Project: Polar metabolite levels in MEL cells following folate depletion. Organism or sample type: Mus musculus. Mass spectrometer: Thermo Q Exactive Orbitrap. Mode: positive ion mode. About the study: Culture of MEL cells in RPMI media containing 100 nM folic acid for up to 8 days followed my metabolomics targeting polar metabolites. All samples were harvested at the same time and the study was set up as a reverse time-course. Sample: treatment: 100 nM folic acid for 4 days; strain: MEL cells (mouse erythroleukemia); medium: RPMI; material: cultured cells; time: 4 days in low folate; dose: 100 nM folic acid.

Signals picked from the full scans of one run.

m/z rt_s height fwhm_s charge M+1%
758.601 121 5.3e5 12 - -
152.128 121 4.7e5 6 - -
204.105 121 4.2e5 6 - -
390.285 121 3.3e5 7 - -
760.510 121 2.9e5 6 - -
352.196 121 2.5e5 6 - -
103.075 121 2.2e5 6 - -
180.159 121 2.0e5 6 - -
728.557 121 1.8e5 6 - -
265.191 121 1.6e5 9 - -
516.303 121 1.6e5 13 - -
470.314 121 1.5e5 12 - -
82.732 121 1.5e5 6 - -
259.238 121 1.5e5 7 - -
274.201 121 1.5e5 12 - -
371.326 121 1.3e5 13 - -
258.170 121 1.2e5 7 - -
324.165 121 2.6e5 7 - -
261.253 122 4.6e5 6 - -
301.293 122 3.3e5 23 - -
237.169 122 3.3e5 9 - -
791.540 122 2.1e5 16 - -
275.149 122 2.1e5 7 - -
743.540 122 1.9e5 12 - -
371.228 122 1.7e5 7 - -
142.159 122 1.7e5 6 - -
208.170 122 1.6e5 10 - -
306.191 122 1.6e5 7 - -
534.296 122 1.4e5 4 - -
510.319 122 1.3e5 13 - -
298.186 122 1.1e5 4 - -
434.338 122 9.2e4 6 - -
286.212 122 1.2e5 9 - -
357.283 122 1.0e5 7 - -
242.175 123 5.2e5 10 - -
298.274 123 4.8e5 17 1 22
440.277 123 4.2e5 13 - -
280.139 123 4.0e5 7 - -
240.123 123 3.4e5 10 - -
287.232 123 3.3e5 10 - -
